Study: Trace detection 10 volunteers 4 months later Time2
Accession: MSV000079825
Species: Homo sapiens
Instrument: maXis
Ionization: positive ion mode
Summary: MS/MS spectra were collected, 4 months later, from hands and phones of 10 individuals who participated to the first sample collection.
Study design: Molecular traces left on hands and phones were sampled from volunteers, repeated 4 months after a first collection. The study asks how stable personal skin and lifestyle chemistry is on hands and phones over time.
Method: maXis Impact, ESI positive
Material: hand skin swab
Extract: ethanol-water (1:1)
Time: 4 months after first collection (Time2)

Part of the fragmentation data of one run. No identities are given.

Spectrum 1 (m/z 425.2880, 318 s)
[425.290 999; 423.202 192; 394.686 73; 383.159 70; 382.159 126; 366.271 68; 364.190 70; 364.141 215; 358.048 70; 347.222 71; 341.131 240; 341.071 67; 337.113 72; 323.121 210; 282.214 82; 267.171 82; 231.143 73; 215.088 244; 213.962 72; 183.108 77; 172.941 76; 154.933 95]

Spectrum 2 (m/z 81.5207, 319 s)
[79.901 405; 79.522 956; 79.019 999]

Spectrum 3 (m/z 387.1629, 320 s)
[382.155 262; 368.227 170; 366.176 157; 364.147 380; 359.140 537; 349.112 167; 346.291 177; 342.133 501; 341.177 170; 341.130 999; 323.121 295; 308.877 182; 306.131 157; 305.112 265; 272.838 164; 190.042 164; 172.941 218; 154.932 223; 141.093 193; 136.918 444; 94.041 167; 85.103 203]

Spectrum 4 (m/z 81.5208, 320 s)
[79.517 344; 79.146 78; 79.017 999; 78.984 261]

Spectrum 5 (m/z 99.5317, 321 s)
[97.011 902; 91.005 500; 88.026 999; 88.004 847; 75.918 83]

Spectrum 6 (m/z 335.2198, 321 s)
[335.219 999; 333.214 181; 333.178 192; 319.260 207; 313.163 234; 305.118 219; 282.181 162; 279.156 87; 261.228 173; 251.118 256; 239.188 204; 213.098 60; 194.915 219; 185.130 177; 177.122 68; 120.043 226]

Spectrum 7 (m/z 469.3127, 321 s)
[469.314 999; 467.397 166; 467.239 163; 460.696 207; 460.239 210; 449.222 176; 432.280 200; 401.141 173; 371.139 170; 366.145 166; 341.126 268; 341.030 170; 323.126 210; 311.099 160; 305.104 259; 284.016 170; 260.126 160; 259.112 321; 233.068 179; 217.103 188; 192.171 173; 117.106 176]

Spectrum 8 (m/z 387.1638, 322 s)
[385.189 275; 382.150 419; 375.701 206; 369.301 206; 365.153 345; 364.157 224; 364.144 290; 360.143 195; 359.142 455; 341.132 870; 324.843 195; 308.851 206; 307.134 206; 306.127 231; 283.161 298; 272.835 195; 268.122 195; 179.981 360; 172.941 393; 169.094 246; 154.934 540; 136.921 999]

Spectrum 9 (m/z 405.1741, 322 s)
[403.377 377; 400.143 407; 387.221 407; 385.206 438; 377.125 461; 374.094 384; 364.188 407; 341.137 999; 323.128 377; 306.180 507; 305.098 392; 241.146 377; 211.930 369; 201.113 492; 182.053 377; 177.109 415; 169.195 492; 149.087 423; 142.988 423; 136.923 492; 125.095 392; 113.099 423]

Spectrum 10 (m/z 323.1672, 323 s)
[323.168 999; 321.201 338; 307.194 351; 287.171 344; 271.207 351; 265.148 448; 260.178 338; 251.109 338; 229.087 358; 226.130 400; 216.124 379; 209.102 469; 207.095 475; 198.101 448; 185.030 462; 176.085 386; 175.075 441; 170.066 379; 161.056 351; 155.029 441; 107.050 365; 96.090 413]

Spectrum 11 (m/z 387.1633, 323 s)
[382.148 369; 371.162 216; 366.174 315; 364.150 828; 359.141 425; 344.886 224; 344.210 251; 343.169 342; 342.134 296; 341.131 999; 323.123 243; 313.124 224; 292.136 213; 290.143 224; 261.171 213; 227.130 213; 191.111 308; 169.120 209; 154.929 338; 140.088 296; 136.920 665; 81.070 243]

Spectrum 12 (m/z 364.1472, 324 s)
[364.147 999; 362.286 549; 359.144 912; 347.194 637; 342.140 670; 341.124 659; 339.170 779; 326.102 659; 323.116 922; 320.296 713; 307.183 538; 288.197 648; 284.224 615; 268.047 582; 247.132 615; 220.089 758; 219.054 637; 185.098 571; 181.158 549; 156.925 538; 154.933 560; 93.071 725]

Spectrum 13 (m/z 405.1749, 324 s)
[403.251 628; 403.209 536; 402.199 700; 402.127 999; 373.136 597; 365.091 536; 364.153 628; 363.997 680; 363.164 587; 353.162 649; 351.257 587; 342.116 515; 305.111 525; 232.941 525; 227.157 515; 225.771 587; 158.974 494; 138.917 546; 133.083 742; 123.088 546; 103.072 577; 99.031 587]

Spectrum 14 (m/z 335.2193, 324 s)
[335.217 999; 333.189 294; 319.207 374; 319.140 270; 306.936 362; 294.218 104; 277.178 221; 275.306 343; 259.180 288; 259.081 300; 258.185 190; 239.206 282; 227.058 288; 210.081 98; 201.031 233; 185.957 374; 184.132 343; 183.032 300; 181.123 429; 169.050 233; 125.128 215; 85.106 233]

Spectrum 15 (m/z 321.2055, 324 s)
[321.207 760; 319.154 703; 314.164 788; 312.111 661; 311.229 872; 303.175 605; 299.871 999; 298.205 732; 297.172 450; 295.100 492; 281.109 633; 277.218 774; 267.171 591; 263.081 549; 247.170 549; 239.203 760; 227.058 633; 214.032 563; 162.070 859; 136.920 520; 123.108 788; 123.086 563]

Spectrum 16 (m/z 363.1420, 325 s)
[363.143 999; 361.235 193; 361.189 190; 360.727 177; 359.858 246; 355.200 170; 341.200 200; 333.200 174; 323.152 190; 321.152 308; 313.903 187; 305.163 193; 279.230 180; 272.270 190; 259.155 180; 239.059 177; 217.138 220; 216.159 174; 201.150 200; 162.950 252; 136.930 193; 128.987 180]

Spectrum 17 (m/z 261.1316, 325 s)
[261.129 999; 245.231 116; 239.943 142; 236.928 107; 224.907 18; 219.131 107; 203.143 145; 193.114 166; 191.185 148; 145.062 62; 111.120 62; 82.023 56]

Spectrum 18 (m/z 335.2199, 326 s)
[335.220 999; 331.969 216; 319.186 221; 289.215 324; 288.149 340; 287.090 204; 277.211 284; 277.138 210; 273.170 204; 271.200 295; 253.157 199; 247.170 392; 246.095 375; 245.187 233; 231.128 318; 228.136 318; 224.108 233; 210.119 307; 206.085 267; 184.086 403; 113.096 272; 91.056 216]

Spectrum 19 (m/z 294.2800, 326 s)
[294.280 999; 279.093 120; 278.231 96; 277.284 94; 277.230 85; 271.132 94; 265.253 229; 255.232 90; 247.079 96; 226.956 179; 210.953 94; 196.210 83; 182.185 85; 170.154 109; 166.172 87; 161.124 102; 147.122 125; 140.954 97; 123.122 96; 121.072 89; 90.971 83; 85.101 116]

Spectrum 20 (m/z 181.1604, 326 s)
[181.159 999; 163.968 173; 163.145 129; 139.113 176; 137.140 202; 136.117 79; 135.085 97; 123.114 108; 121.039 144; 117.982 146; 111.079 217; 109.107 167; 88.949 120; 88.079 44]

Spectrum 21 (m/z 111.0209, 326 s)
[109.015 192; 107.013 102; 106.015 241; 105.013 249; 102.987 256; 102.030 249; 100.013 373; 99.013 271; 98.002 230; 97.061 147; 97.028 999; 97.014 471; 88.024 245; 88.008 222; 79.018 415; 78.998 234]

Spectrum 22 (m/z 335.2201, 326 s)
[335.221 999; 333.276 219; 326.668 234; 325.148 261; 314.658 215; 289.143 203; 286.072 195; 284.895 148; 270.110 219; 267.243 234; 265.051 148; 244.060 269; 234.133 207; 228.139 191; 227.124 195; 199.890 176; 173.114 176; 150.141 285; 125.095 215; 112.045 215; 92.058 176; 91.054 605]

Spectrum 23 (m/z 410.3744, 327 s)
[410.375 999; 394.352 63; 393.354 57; 378.344 51; 377.321 130; 376.318 314; 371.235 81; 371.189 52; 368.359 49; 359.334 48; 358.305 118; 350.341 97; 348.331 120; 339.347 93; 338.342 153; 331.311 60; 303.299 77; 254.245 62; 224.205 49; 177.157 49; 123.122 49; 87.080 51]

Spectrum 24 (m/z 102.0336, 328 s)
[102.034 88; 100.031 300; 99.009 89; 97.992 102; 97.027 217; 91.934 26; 91.026 82; 88.946 44; 88.023 999; 82.968 60; 82.062 53; 80.022 133; 79.017 766]

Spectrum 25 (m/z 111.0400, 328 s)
[100.016 491; 99.013 418; 99.000 516; 98.967 418; 97.027 581; 91.027 679; 88.023 999; 88.004 434; 79.017 622]

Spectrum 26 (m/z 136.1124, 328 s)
[136.112 999; 120.078 77]

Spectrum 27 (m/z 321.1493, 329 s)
[321.147 999; 319.286 223; 319.229 46; 316.150 172; 309.178 172; 280.190 163; 279.227 209; 254.727 28; 251.078 107; 233.066 209; 213.156 209; 208.053 163; 193.097 256; 154.932 246; 140.961 37; 125.942 163; 108.853 163; 107.085 186; 97.098 335]

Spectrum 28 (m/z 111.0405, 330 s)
[109.021 893; 102.034 866; 100.016 613; 97.027 999; 97.010 719; 88.023 613; 79.014 826; 78.999 946]

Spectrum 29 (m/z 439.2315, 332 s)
[439.228 999; 423.262 82; 417.090 78; 399.070 159; 397.159 74; 397.098 69; 373.232 68; 371.170 85; 371.087 107; 358.173 62; 357.262 59; 355.139 59; 351.151 140; 351.129 69; 345.192 72; 333.144 96; 319.172 64; 242.084 59; 225.170 65; 204.144 60; 169.125 74; 149.012 70]

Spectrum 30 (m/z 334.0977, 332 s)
[334.096 999; 332.308 80; 326.664 81; 313.208 80; 301.026 89; 296.986 83; 247.815 83; 223.025 80; 219.128 123; 190.957 80; 161.023 89; 160.991 84; 159.142 95; 150.059 83; 149.060 485; 143.043 83; 137.098 84; 137.068 86; 105.034 256; 92.058 102; 91.053 96; 83.088 96]

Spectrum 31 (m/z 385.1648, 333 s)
[385.162 999; 383.015 136; 374.236 155; 368.181 131; 365.208 114; 364.186 155; 359.126 129; 355.173 125; 343.125 110; 342.211 127; 341.137 155; 293.208 114; 253.059 144; 233.071 116; 225.079 142; 217.079 110; 193.119 134; 151.096 228; 142.937 252; 130.081 123; 123.049 112; 106.088 118]

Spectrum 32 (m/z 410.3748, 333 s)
[410.374 999; 406.869 116; 393.386 100; 377.324 482; 376.324 321; 371.247 180; 368.372 152; 367.368 132; 365.151 107; 357.212 111; 352.336 100; 348.325 225; 339.336 103; 333.305 112; 313.251 103; 299.182 102; 280.271 114; 246.229 127; 161.134 114; 151.179 98; 135.119 100; 113.058 100]

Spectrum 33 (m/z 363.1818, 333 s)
[361.657 223; 361.192 215; 328.187 227; 326.164 208; 323.162 223; 322.154 212; 321.148 208; 317.045 219; 303.247 215; 285.127 286; 284.233 431; 283.224 999; 251.093 219; 233.938 247; 231.219 227; 227.130 212; 174.102 208; 160.992 212; 125.141 235; 121.100 298; 97.029 219; 80.057 227]

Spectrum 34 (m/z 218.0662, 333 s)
[215.028 469; 207.118 247; 207.063 234; 205.123 226; 204.055 801; 203.068 251; 197.013 308; 196.117 230; 195.121 259; 195.050 489; 186.103 226; 185.092 267; 178.999 312; 177.042 251; 172.967 251; 171.025 280; 161.991 267; 160.990 477; 133.103 222; 132.001 226; 107.040 267; 105.036 999]

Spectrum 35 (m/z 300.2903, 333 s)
[282.261 720; 281.248 603; 278.070 735; 276.145 676; 263.236 852; 262.249 691; 261.161 632; 252.274 941; 234.124 617; 231.134 661; 227.061 632; 226.225 735; 200.112 882; 188.003 749; 183.048 720; 181.056 705; 171.017 882; 162.009 999; 161.129 794; 113.094 720; 104.069 764; 100.074 735]

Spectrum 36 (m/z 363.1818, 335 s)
[355.698 625; 347.173 422; 344.235 390; 343.187 507; 339.137 453; 334.698 492; 332.147 484; 321.145 999; 305.116 461; 303.240 367; 297.178 445; 297.141 578; 286.314 531; 284.226 430; 283.222 968; 250.085 484; 232.085 437; 179.058 476; 176.979 390; 166.961 359; 109.100 507; 105.074 430]

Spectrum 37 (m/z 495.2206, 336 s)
[495.219 999; 493.367 108; 493.290 105; 492.337 180; 461.786 101; 461.308 164; 461.248 124; 454.294 141; 430.222 106; 401.181 99; 399.807 126; 397.185 105; 351.142 119; 333.294 124; 333.153 101; 331.669 126; 265.152 124; 251.169 96; 199.173 130; 188.105 106; 164.920 101; 87.045 99]

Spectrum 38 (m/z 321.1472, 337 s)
[321.145 999; 319.222 372; 319.168 261; 318.298 202; 312.160 366; 311.749 124; 307.676 287; 301.158 78; 301.134 300; 291.130 222; 277.208 255; 273.102 307; 241.116 183; 224.105 248; 195.130 490; 177.926 39; 157.090 313]

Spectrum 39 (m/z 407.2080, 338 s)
[407.210 308; 405.219 165; 383.148 114; 376.326 253; 373.215 91; 349.190 98; 337.117 125; 335.219 116; 331.313 98; 328.255 301; 327.249 999; 306.155 98; 279.220 98; 236.193 114; 223.212 106; 205.081 97; 199.171 97; 190.034 93; 182.121 111; 171.109 135; 157.137 98; 103.074 113]

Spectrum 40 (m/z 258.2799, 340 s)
[258.280 999; 245.118 111; 241.273 98; 240.267 260; 240.235 66; 221.192 77; 219.257 46; 216.962 105; 213.162 142; 191.067 105; 180.839 164; 157.052 61; 156.800 72; 141.095 116; 140.998 127; 137.056 120; 113.128 48; 101.058 142]

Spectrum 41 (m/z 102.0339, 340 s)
[97.029 513; 88.022 926; 84.958 536; 79.017 999]

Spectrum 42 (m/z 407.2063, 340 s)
[405.226 610; 387.143 305; 376.313 383; 369.159 598; 361.154 317; 348.279 293; 338.345 371; 337.200 437; 331.103 395; 328.247 377; 327.255 999; 324.695 413; 314.728 419; 305.205 293; 303.160 317; 287.184 353; 275.200 377; 247.173 305; 225.116 580; 218.954 335; 177.111 395; 81.072 353]

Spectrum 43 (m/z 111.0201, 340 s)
[109.015 528; 106.017 490; 100.013 698; 98.999 707; 97.027 575; 88.022 999; 87.006 537]

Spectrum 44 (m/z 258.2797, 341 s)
[258.278 999; 256.078 89; 244.069 123; 241.282 69; 240.263 140; 240.204 63; 228.112 147; 220.896 80; 219.122 61; 211.193 93; 209.113 97; 200.943 32; 200.907 95; 147.075 76; 114.102 102; 104.000 47; 97.104 24; 93.069 89]

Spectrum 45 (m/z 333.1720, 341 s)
[331.208 168; 331.164 145; 327.167 158; 317.123 148; 314.188 135; 305.156 155; 303.899 276; 293.243 197; 293.205 315; 254.241 191; 254.213 371; 253.216 999; 253.001 108; 242.071 217; 231.019 148; 221.115 164; 219.110 230; 185.057 105; 149.059 348; 101.064 164; 97.880 141; 96.092 158]

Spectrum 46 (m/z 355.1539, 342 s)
[355.155 999; 344.749 30; 337.672 22; 335.120 21; 331.192 82; 330.690 22; 315.182 22; 315.150 35; 314.188 31; 313.182 85; 310.229 21; 303.143 26; 294.283 22; 268.268 26; 263.243 21; 263.097 25; 245.237 25; 233.232 26; 213.165 25; 190.146 24; 160.117 21; 142.936 67]

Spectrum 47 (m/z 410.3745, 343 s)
[410.372 999; 408.297 233; 396.372 273; 390.156 238; 386.114 238; 385.170 286; 377.322 669; 376.321 471; 369.145 361; 368.135 317; 349.324 489; 349.290 242; 339.342 581; 338.335 233; 310.145 242; 294.286 330; 166.131 277; 163.143 264; 143.007 295; 139.077 295; 112.121 246; 95.051 242]

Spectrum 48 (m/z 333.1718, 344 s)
[331.204 229; 326.179 114; 321.152 254; 320.189 262; 317.223 72; 314.185 165; 313.177 207; 312.107 42; 312.072 241; 311.159 59; 303.154 267; 291.222 131; 274.026 169; 273.098 229; 271.197 207; 255.858 123; 254.216 406; 253.211 999; 240.248 148; 149.060 199; 137.131 190; 93.071 207]

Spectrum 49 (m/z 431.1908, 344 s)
[429.186 209; 428.163 153; 409.069 165; 405.159 199; 385.158 418; 370.134 156; 369.142 236; 368.143 420; 367.149 999; 349.288 143; 349.135 333; 305.197 202; 287.188 352; 269.257 146; 269.184 306; 261.177 236; 255.216 158; 243.169 233; 221.136 143; 204.124 143; 197.083 158; 113.062 160]

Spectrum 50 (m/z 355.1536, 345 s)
[355.153 999; 353.222 107; 335.173 119; 331.297 100; 331.198 163; 316.291 113; 313.178 347; 304.243 117; 295.189 111; 291.168 127; 289.096 117; 270.127 113; 263.243 169; 247.239 109; 243.172 138; 237.139 113; 229.072 109; 169.188 119; 159.031 102; 142.939 184; 95.083 127; 91.051 142]

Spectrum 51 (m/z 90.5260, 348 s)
[88.023 999; 88.006 302; 80.013 302; 79.019 324; 78.998 307]

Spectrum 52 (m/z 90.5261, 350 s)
[90.526 561; 88.529 525; 88.075 87; 88.024 897; 79.517 445; 79.015 999]

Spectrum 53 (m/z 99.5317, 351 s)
[97.027 681; 89.006 923; 88.023 741; 79.017 999]

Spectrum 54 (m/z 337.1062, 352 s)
[337.105 999; 335.227 155; 335.176 76; 321.309 77; 311.851 62; 297.234 73; 297.197 61; 297.192 68; 296.219 83; 294.239 77; 293.137 67; 278.237 86; 268.093 97; 262.182 111; 261.876 62; 233.114 59; 223.123 80; 175.047 88; 155.180 70; 142.940 105; 123.038 94; 117.072 61]

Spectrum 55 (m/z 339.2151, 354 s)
[339.212 630; 337.237 193; 337.107 553; 329.678 249; 321.248 176; 317.169 232; 310.159 240; 309.178 240; 297.206 193; 296.292 999; 289.015 249; 278.997 201; 239.231 176; 220.128 189; 205.030 201; 198.968 171; 191.177 219; 186.985 171; 144.942 219; 127.037 223; 125.099 189; 97.029 193]

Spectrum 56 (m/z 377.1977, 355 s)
[377.197 143; 375.231 90; 375.161 75; 374.791 82; 299.254 95; 299.113 91; 298.241 93; 297.281 85; 297.240 999; 284.160 84; 280.199 76; 265.145 104; 259.158 72; 257.070 72; 239.151 110; 227.065 87; 195.123 87; 169.198 134; 155.103 107; 145.048 103; 111.042 72; 87.049 103]

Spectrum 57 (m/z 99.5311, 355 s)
[100.010 777; 99.950 721; 99.055 749; 98.984 999]

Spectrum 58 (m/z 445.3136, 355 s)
[445.314 999; 443.289 27; 443.203 443; 423.127 29; 411.189 29; 402.171 27; 364.734 25; 363.254 53; 324.775 37; 319.216 31; 318.206 30; 315.117 25; 310.152 60; 289.140 29; 270.172 28; 265.109 25; 263.046 27; 259.081 32; 257.172 34; 253.021 27; 175.033 27; 165.122 29]

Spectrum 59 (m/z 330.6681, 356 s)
[330.666 150; 328.158 134; 319.657 476; 319.159 812; 311.686 106; 311.155 165; 310.270 136; 310.155 999; 309.211 107; 301.147 222; 289.156 327; 279.038 114; 259.142 140; 243.024 116; 233.092 106; 219.014 160; 203.017 112; 201.005 225; 182.994 233; 177.006 115; 170.997 186; 161.025 154]

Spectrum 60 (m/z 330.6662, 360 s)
[321.052 202; 319.665 404; 319.168 439; 310.159 652; 302.153 198; 301.148 221; 290.158 214; 289.158 999; 280.152 233; 280.045 198; 279.037 236; 261.028 271; 234.173 202; 219.013 259; 195.196 214; 189.007 275; 182.040 217; 165.166 214; 145.052 229; 140.989 233; 122.011 248; 98.978 236]

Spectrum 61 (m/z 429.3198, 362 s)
[429.320 999; 422.182 108; 389.186 90; 383.194 72; 376.280 81; 340.281 92; 325.058 90; 323.320 114; 311.082 85; 287.201 85; 286.187 83; 261.071 107; 243.119 78; 241.097 92; 239.130 74; 215.128 114; 186.123 108; 185.084 94; 129.050 83; 121.105 94; 115.063 89; 81.034 107]

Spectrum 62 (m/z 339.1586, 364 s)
[339.158 999; 337.149 81; 337.108 418; 332.227 108; 296.297 187; 291.004 89; 279.170 85; 279.012 131; 278.824 87; 275.210 178; 265.261 102; 240.232 78; 237.112 134; 216.971 85; 213.173 89; 209.168 115; 200.092 117; 183.000 74; 142.940 354; 133.090 117; 124.990 144; 97.100 131]

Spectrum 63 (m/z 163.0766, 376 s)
[163.077 999; 146.981 94; 146.017 103; 143.997 164; 133.959 13; 117.943 122; 111.937 80; 106.039 78; 105.058 25; 105.035 476; 93.067 97; 91.055 115]
